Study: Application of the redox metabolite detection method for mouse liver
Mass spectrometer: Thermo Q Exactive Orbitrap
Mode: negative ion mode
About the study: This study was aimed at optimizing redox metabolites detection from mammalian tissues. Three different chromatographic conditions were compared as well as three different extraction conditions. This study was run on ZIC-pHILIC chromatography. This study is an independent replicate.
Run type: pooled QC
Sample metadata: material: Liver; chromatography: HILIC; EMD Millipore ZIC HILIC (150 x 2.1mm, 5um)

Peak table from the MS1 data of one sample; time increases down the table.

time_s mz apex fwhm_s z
623 306.985 1.2e5 6 -
623 369.022 6.9e4 14 -
623 335.017 4.3e4 10 -
623 286.060 3.3e4 6 -
623 312.914 2.6e4 19 -
623 107.934 2.1e4 26 -
623 350.870 1.8e4 23 -
623 527.043 1.7e4 13 -
623 255.901 1.7e4 10 -
623 174.017 1.7e4 15 -
623 172.917 1.6e4 24 -
623 240.888 1.6e4 10 -
626 275.125 3.9e4 13 -
626 320.896 2.3e4 32 -
626 213.143 2.1e4 18 -
626 188.955 1.9e4 18 -
626 267.073 1.6e4 7 -
627 246.930 4.2e4 34 -
628 220.936 3.2e4 14 -
628 166.958 2.2e4 28 -
628 130.051 1.8e4 48 -
628 288.887 1.8e4 24 -
628 196.936 1.6e4 22 -
630 154.948 1.4e5 48 -
630 244.906 3.4e4 38 -
630 199.134 2.6e4 69 -
630 306.897 2.6e4 23 -
630 235.905 2.2e4 9 -
630 157.051 2.1e4 9 -
630 236.174 1.8e4 13 -
630 183.139 1.7e4 26 -
630 173.046 1.7e4 15 -
632 94.993 3.8e4 85 -
632 332.063 2.0e4 7 -
634 322.045 5.7e4 12 -
634 108.046 2.1e4 20 -
634 72.993 2.1e4 26 -
634 141.019 2.0e4 48 -
634 94.977 1.8e4 9 -
634 431.031 1.7e4 24 -
634 167.108 1.7e4 9 -
634 130.096 1.6e4 11 -
634 177.029 1.6e4 9 -
634 109.030 1.6e4 9 -
637 140.012 9.3e4 15 -
637 194.039 3.4e4 22 -
637 112.999 2.1e4 9 -
637 362.855 2.0e4 28 -
637 139.040 1.8e4 18 -
637 201.986 1.6e4 11 -
638 260.026 2.1e4 23 -
639 355.089 4.9e4 15 -
639 154.996 1.9e4 15 -
639 167.072 1.7e4 15 -
641 333.060 7.6e4 13 1
641 134.048 3.3e4 9 -
641 153.056 1.8e4 26 -
641 197.155 1.8e4 72 -
641 250.153 1.8e4 42 -
643 629.138 3.5e4 12 -
643 118.952 2.8e4 66 -
643 93.018 2.5e4 114 -
643 123.009 2.2e4 22 -
643 86.025 2.1e4 46 -
643 296.883 1.8e4 19 -
645 78.959 6.1e4 61 -
645 280.874 2.3e4 35 -
645 107.934 2.2e4 35 -
645 116.035 2.0e4 13 -
648 158.944 4.6e4 70 -
648 152.927 3.4e4 57 -
648 350.927 2.7e4 18 -
648 149.061 2.3e4 92 -
648 93.018 2.3e4 92 -
648 123.056 2.0e4 33 -
650 356.943 2.3e4 16 -
650 168.013 1.9e4 20 -
652 364.991 1.3e5 7 -
652 157.012 7.4e4 22 -
652 306.986 6.4e4 6 -
652 124.007 6.2e4 18 -
652 257.982 4.8e4 4 -
652 206.989 4.8e4 22 -
652 192.920 4.2e4 66 -
652 286.061 3.5e4 3 -
652 332.063 3.4e4 4 -
652 163.040 2.5e4 70 -
652 250.979 2.3e4 12 -
652 370.938 2.1e4 13 -
652 348.956 2.1e4 20 -
652 254.965 1.9e4 12 -
652 166.015 1.9e4 26 -
652 310.902 1.9e4 18 -
652 191.129 1.9e4 11 -
652 426.937 1.8e4 9 -
652 119.050 1.8e4 24 -
652 251.016 1.6e4 9 -
652 173.046 1.6e4 15 -
652 125.900 1.6e4 9 -
652 269.212 1.6e4 35 -
654 445.054 1.1e5 12 1
654 232.925 6.7e4 79 -
654 173.009 5.1e4 24 -
654 290.971 4.1e4 13 -
654 284.954 3.1e4 18 -
654 83.014 2.4e4 64 -
654 181.992 2.3e4 13 -
654 160.962 2.2e4 11 -
654 461.904 1.8e4 26 -
654 181.087 1.7e4 15 -
654 244.962 1.7e4 13 -
656 224.916 5.2e4 65 -
656 134.048 4.6e4 79 -
656 313.931 4.1e4 21 -
656 122.033 4.0e4 88 -
656 174.955 3.1e4 120 -
656 174.947 2.4e4 39 -
656 490.875 1.8e4 7 -
656 200.986 1.7e4 24 -
656 190.919 1.7e4 15 -
656 337.206 1.6e4 4 -
659 306.986 9.6e4 4 -
659 587.031 4.9e4 17 1
659 505.989 3.5e4 16 -
659 187.061 2.6e4 20 -
659 176.942 2.1e4 22 -
659 402.996 2.0e4 15 -
659 123.009 2.0e4 11 -
659 263.475 1.8e4 9 -
659 186.115 1.7e4 31 -
659 153.031 1.7e4 22 -
659 319.044 1.7e4 17 -
659 387.118 1.6e4 13 -
661 282.020 1.0e5 13 2
661 84.991 3.2e4 59 -
661 609.013 2.8e4 13 -
661 116.035 2.4e4 11 -
661 527.957 2.0e4 8 -
662 241.012 3.2e4 14 -
663 213.150 2.8e4 35 -
663 235.954 2.6e4 20 -
663 169.098 2.5e4 37 -
663 136.962 2.2e4 9 -
663 325.520 1.8e4 13 -
663 162.983 1.6e4 28 -
663 122.991 1.6e4 15 -
665 96.978 7.1e4 9 -
665 127.040 2.9e4 123 -
665 262.153 2.2e4 39 -
665 215.093 1.6e4 11 -
667 116.929 9.5e4 11 -
667 406.016 4.2e4 13 -
667 180.522 3.7e4 18 -
667 75.045 2.5e4 26 -
667 119.050 1.7e4 9 -
667 120.972 1.6e4 13 -
668 384.034 7.2e4 14 -
669 171.007 8.0e4 11 -
669 257.982 6.5e4 7 -
669 144.976 3.0e4 46 -
669 130.088 2.5e4 48 -
669 149.010 1.9e4 39 -
669 127.004 1.9e4 9 -
669 108.004 1.9e4 15 -
669 282.085 1.8e4 8 -
669 126.093 1.7e4 13 -
669 199.991 1.6e4 20 -
671 306.986 9.8e4 7 1
671 426.938 2.1e4 7 -
672 124.008 1.2e5 7 -
672 137.967 5.2e4 11 -
672 363.056 4.9e4 14 1
672 93.002 2.9e4 24 -
672 299.881 2.1e4 7 -
672 77.970 1.6e4 18 -
674 742.073 5.3e4 18 -
674 309.507 4.7e4 10 -
674 251.016 1.8e4 13 -
674 170.083 1.6e4 13 -
676 154.948 1.3e5 66 -
676 160.963 3.1e4 11 -
676 123.045 1.9e4 26 -
676 197.958 1.8e4 15 -
676 108.046 1.7e4 39 -
678 169.087 5.3e4 435 -
678 425.082 2.9e4 9 -
678 212.955 2.7e4 15 -
678 288.887 2.7e4 5 -
678 239.140 2.7e4 24 -
678 123.009 2.6e4 105 -
678 306.898 2.0e4 28 -
678 168.013 1.7e4 11 -
678 312.902 1.7e4 19 -
679 349.055 1.9e4 13 -
680 173.958 4.7e4 99 -
680 154.088 3.0e4 33 -
680 157.051 2.9e4 74 -
680 371.539 2.9e4 12 -
680 140.036 2.3e4 66 -
680 280.208 1.8e4 19 -
680 211.146 1.7e4 11 -
683 558.066 5.3e4 28 1
683 159.103 2.3e4 24 -
683 464.992 1.8e4 7 -
683 250.153 1.7e4 9 -
683 207.139 1.6e4 31 -
685 332.063 6.4e4 9 -
685 535.085 3.8e4 12 2
685 163.113 2.8e4 162 -
685 173.119 2.5e4 31 -
685 145.087 2.0e4 35 -
685 125.097 2.0e4 31 -
685 178.978 1.7e4 9 -
685 665.218 1.7e4 25 -
687 364.992 1.3e5 8 1
687 306.986 1.2e5 4 -
687 145.015 1.1e5 11 -
687 257.982 6.3e4 4 -
687 426.938 2.9e4 7 -
687 174.041 2.7e4 11 -
687 194.940 2.7e4 37 -
687 294.135 2.5e4 5 -
687 212.075 2.0e4 24 -
687 240.889 1.8e4 10 -
689 123.045 2.1e4 22 -
689 120.972 1.7e4 24 -
691 146.966 3.0e4 24 -
691 258.892 2.5e4 16 -
691 296.884 2.5e4 5 -
691 310.878 2.3e4 26 -
691 146.046 2.3e4 13 -
691 123.057 2.2e4 11 -
691 264.909 2.0e4 67 -
691 197.155 1.7e4 46 -
691 268.925 1.6e4 18 -
694 238.889 3.2e4 13 -
694 312.915 2.8e4 23 -
694 255.901 2.0e4 11 -
694 166.015 1.9e4 28 -
694 235.905 1.7e4 14 -
694 94.030 1.7e4 11 -
694 253.145 1.6e4 26 -
696 332.063 6.0e4 4 -
696 134.973 2.6e4 92 -
696 362.855 1.8e4 15 -
698 162.960 1.1e5 90 -
698 394.852 3.2e4 22 -
698 346.846 2.2e4 13 -
698 309.174 2.0e4 18 -
698 216.935 1.9e4 15 -
698 154.960 1.9e4 9 -
698 210.972 1.8e4 18 -
698 181.087 1.7e4 24 -
698 168.949 1.6e4 11 -
698 251.016 1.6e4 15 -
699 288.950 1.7e4 16 -
700 344.854 2.0e4 15 -
700 130.051 1.7e4 18 -
702 332.063 1.0e5 8 -
702 145.014 8.8e4 15 -
702 88.988 6.0e4 18 -
702 171.007 4.7e4 9 -
702 286.060 3.8e4 11 -
702 148.962 2.8e4 74 -
702 174.041 2.2e4 11 -
702 126.020 2.2e4 64 -
702 86.000 2.0e4 13 -
702 330.047 1.9e4 11 -
702 426.937 1.7e4 13 -
702 173.046 1.6e4 28 -
705 254.982 8.0e4 13 -
705 179.056 2.4e4 13 -
705 141.019 2.3e4 22 -
705 116.035 1.9e4 28 -
705 260.929 1.6e4 13 -
707 147.030 8.3e4 232 -
707 334.027 4.2e4 6 -
707 112.040 2.7e4 31 -
707 223.077 2.1e4 13 -
709 667.066 1.3e5 14 -
709 655.112 1.0e5 11 1
709 333.029 5.9e4 15 2
709 677.095 5.1e4 12 -
709 351.057 3.2e4 11 -
709 671.077 3.1e4 12 1
709 689.050 2.8e4 13 -
709 693.062 2.6e4 13 -
709 304.061 2.5e4 11 -
709 406.903 2.2e4 14 -
709 116.072 2.1e4 24 -
709 276.932 2.0e4 35 -
709 258.882 1.8e4 20 -
709 197.082 1.6e4 15 -
709 409.998 1.6e4 8 -
710 649.095 3.4e4 11 1
711 669.062 5.1e4 14 1
711 306.066 4.4e4 11 -
711 117.056 3.0e4 44 -
711 221.182 2.7e4 10 -
711 152.918 2.3e4 24 -
711 207.139 1.8e4 39 -
711 699.076 1.6e4 12 -
712 668.069 2.9e4 14 -
713 133.087 1.4e5 35 -
713 158.935 5.7e4 26 -
713 241.145 2.9e4 44 -
713 264.899 2.4e4 10 -
713 614.148 2.3e4 10 -
713 98.956 2.2e4 11 -
713 227.129 1.8e4 28 -
714 306.985 7.9e4 8 -
715 118.942 1.1e5 22 -
715 151.994 1.1e5 9 -
715 257.982 3.9e4 8 -
715 224.906 3.7e4 20 -
715 192.910 2.9e4 20 -
715 211.134 2.7e4 37 -
715 141.056 2.5e4 72 -
715 112.999 2.3e4 28 -
715 213.150 1.8e4 33 -
715 260.929 1.8e4 3 -
715 191.129 1.8e4 13 -
715 336.899 1.6e4 13 -
718 131.071 3.0e4 339 -
718 166.958 2.2e4 22 -
718 178.977 1.7e4 9 -
720 96.977 6.9e4 9 -
720 197.970 6.3e4 9 -
720 198.006 5.5e4 11 -
720 220.936 3.2e4 34 -
720 225.150 2.3e4 6 -
720 140.035 2.2e4 11 -
720 130.051 2.1e4 26 -
720 141.019 1.9e4 13 -
722 116.035 2.2e4 44 -
722 109.007 2.1e4 9 -
722 201.077 1.8e4 18 -
722 179.989 1.7e4 22 -
724 306.986 1.1e5 4 -
724 257.981 5.8e4 5 -
724 180.990 2.4e4 90 -
724 462.896 2.3e4 15 -
724 251.165 2.3e4 18 -
724 167.989 2.2e4 15 -
724 239.202 2.0e4 14 -
724 286.060 1.9e4 9 -
724 156.996 1.8e4 13 -
724 123.056 1.7e4 35 -
724 425.881 1.7e4 17 -
724 197.953 1.6e4 11 -
724 221.964 1.6e4 18 -
725 364.991 1.1e5 7 -
725 503.055 5.2e4 7 -
725 304.061 1.7e4 12 -
726 213.982 9.2e4 28 -
726 96.977 8.4e4 7 -
726 197.971 5.0e4 15 -
726 359.909 4.4e4 21 -
726 136.994 3.6e4 22 -
726 125.002 3.1e4 20 -
726 235.943 2.7e4 20 -
726 258.892 2.6e4 6 -
726 332.063 2.5e4 7 -
726 114.020 2.5e4 114 -
726 275.935 2.5e4 24 -
726 159.103 2.3e4 42 -
726 179.056 2.1e4 35 -
726 317.952 1.9e4 9 -
726 239.129 1.6e4 16 -
728 325.933 7.8e4 22 -
728 399.902 2.0e4 15 -
729 107.991 9.9e4 24 -
729 197.974 8.2e4 18 -
729 124.994 7.4e4 22 -
729 105.056 2.7e4 48 -
729 187.061 2.7e4 37 -
729 93.019 2.6e4 31 -
729 490.875 2.2e4 7 -
729 121.066 2.1e4 24 -
729 96.985 2.0e4 44 -
730 253.944 7.1e4 21 -
730 293.937 6.5e4 21 -
731 135.986 5.4e4 20 -
731 220.147 4.5e4 17 -
731 365.926 4.0e4 23 -
731 168.984 3.3e4 20 -
731 138.986 3.1e4 22 -
731 418.963 2.7e4 10 -
731 156.001 2.7e4 11 -
731 230.530 2.4e4 13 -
731 125.995 2.3e4 22 -
731 465.873 2.0e4 22 -
731 341.907 1.9e4 11 -
731 282.964 1.9e4 13 -
731 496.902 1.6e4 5 -
731 162.983 1.6e4 13 -
733 198.005 3.0e4 13 -
733 137.967 2.6e4 15 -
733 277.959 2.3e4 23 -
733 440.945 2.2e4 12 -
